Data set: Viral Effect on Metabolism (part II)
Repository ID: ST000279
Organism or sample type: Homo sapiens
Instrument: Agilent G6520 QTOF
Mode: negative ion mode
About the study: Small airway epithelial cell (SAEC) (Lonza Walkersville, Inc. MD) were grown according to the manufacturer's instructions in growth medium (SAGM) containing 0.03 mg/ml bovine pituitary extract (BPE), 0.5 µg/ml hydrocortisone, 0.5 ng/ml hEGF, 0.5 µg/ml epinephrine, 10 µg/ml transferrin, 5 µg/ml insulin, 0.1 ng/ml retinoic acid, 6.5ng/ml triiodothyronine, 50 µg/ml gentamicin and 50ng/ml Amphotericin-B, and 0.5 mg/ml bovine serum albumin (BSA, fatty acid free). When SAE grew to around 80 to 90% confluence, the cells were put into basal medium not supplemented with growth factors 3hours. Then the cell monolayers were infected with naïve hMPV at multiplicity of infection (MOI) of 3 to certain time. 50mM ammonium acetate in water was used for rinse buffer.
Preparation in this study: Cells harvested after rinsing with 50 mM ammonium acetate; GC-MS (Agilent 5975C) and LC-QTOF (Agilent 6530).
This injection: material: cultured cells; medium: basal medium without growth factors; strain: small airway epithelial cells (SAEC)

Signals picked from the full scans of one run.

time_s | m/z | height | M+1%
1485 | 591.338 | 1.0e3 | -
1485 | 195.034 | 9.9e2 | -
1485 | 280.902 | 8.4e2 | -
1485 | 270.937 | 8.2e2 | -
1485 | 254.022 | 8.1e2 | -
1486 | 312.900 | 1.2e3 | -
1486 | 204.913 | 8.1e2 | -
1488 | 255.023 | 1.1e3 | -
1488 | 241.217 | 8.2e2 | -
1489 | 284.267 | 1.6e3 | -
1489 | 263.037 | 1.1e3 | -
1489 | 216.918 | 8.7e2 | -
1490 | 272.881 | 8.1e2 | -
1490 | 448.264 | 7.8e2 | -
1490 | 533.810 | 7.8e2 | -
1491 | 254.904 | 1.2e3 | -
1491 | 248.974 | 1.1e3 | -
1491 | 337.236 | 8.5e2 | -
1492 | 196.905 | 1.5e3 | -
1494 | 476.335 | 1.1e3 | -
1495 | 450.313 | 9.4e2 | -
1495 | 112.986 | 8.9e2 | -
1495 | 176.973 | 7.9e2 | -
1495 | 339.897 | 7.8e2 | -
1495 | 276.932 | 7.6e2 | -
1496 | 706.993 | 9.9e2 | -
1497 | 116.999 | 1.0e3 | -
1497 | 374.854 | 1.0e3 | -
1497 | 390.965 | 8.6e2 | -
1499 | 288.914 | 1.7e3 | -
1499 | 318.887 | 1.6e3 | -
1499 | 119.135 | 7.8e2 | -
1501 | 198.953 | 1.6e3 | -
1501 | 442.868 | 8.8e2 | -
1502 | 552.817 | 1.0e3 | -
1502 | 379.908 | 8.1e2 | -
1502 | 638.780 | 7.7e2 | -
1503 | 195.032 | 1.0e3 | -
1503 | 272.885 | 8.2e2 | -
1504 | 209.069 | 1.6e3 | -
1504 | 304.168 | 8.7e2 | -
1504 | 365.244 | 7.5e2 | -
1505 | 253.070 | 1.2e3 | -
1505 | 399.859 | 7.6e2 | -
1511 | 476.332 | 1.2e3 | -
1511 | 461.290 | 9.3e2 | -
1511 | 270.934 | 9.0e2 | -
1511 | 314.882 | 8.6e2 | -
1511 | 271.076 | 7.9e2 | -
1512 | 494.935 | 9.8e2 | -
1513 | 374.856 | 8.7e2 | -
1514 | 490.799 | 8.3e2 | -
1514 | 583.339 | 7.6e2 | -
1515 | 432.262 | 1.1e3 | -
1515 | 391.248 | 8.4e2 | -
1516 | 312.899 | 1.3e3 | -
1516 | 276.929 | 7.5e2 | -
1518 | 227.202 | 1.1e3 | -
1518 | 461.284 | 9.0e2 | -
1519 | 435.287 | 1.1e3 | -
1519 | 196.992 | 1.1e3 | -
1519 | 475.302 | 7.9e2 | -
1519 | 215.035 | 7.8e2 | -
1520 | 168.963 | 1.4e3 | -
1520 | 983.992 | 1.1e3 | -
1522 | 214.912 | 1.7e3 | -
1522 | 371.867 | 9.4e2 | -
1523 | 450.319 | 9.7e2 | -
1523 | 430.838 | 9.2e2 | -
1524 | 582.367 | 9.0e2 | -
1524 | 204.912 | 8.9e2 | -
1524 | 271.080 | 8.0e2 | -
1524 | 413.825 | 7.6e2 | -
1525 | 325.021 | 1.0e3 | -
1525 | 254.956 | 7.7e2 | -
1526 | 191.020 | 9.5e2 | -
1527 | 196.907 | 1.5e3 | -
1527 | 365.253 | 8.1e2 | -
1528 | 198.956 | 1.3e3 | -
1528 | 345.013 | 1.1e3 | -
1529 | 216.920 | 7.6e2 | -
1531 | 253.216 | 8.5e2 | -
1531 | 270.936 | 7.9e2 | -
1532 | 263.038 | 1.2e3 | -
1534 | 297.028 | 1.2e3 | -
1534 | 473.278 | 1.2e3 | -
1534 | 272.882 | 1.1e3 | -
1534 | 287.913 | 8.2e2 | -
1534 | 254.953 | 7.6e2 | -
1535 | 430.833 | 1.1e3 | -
1535 | 195.031 | 9.4e2 | -
1535 | 441.871 | 8.9e2 | -
1535 | 374.855 | 8.8e2 | -
1536 | 253.068 | 1.2e3 | -
1536 | 196.993 | 1.1e3 | -
1536 | 276.220 | 7.6e2 | -
1538 | 455.834 | 7.5e2 | -
1539 | 461.287 | 1.2e3 | -
1539 | 706.994 | 8.3e2 | -
1539 | 241.218 | 7.7e2 | -
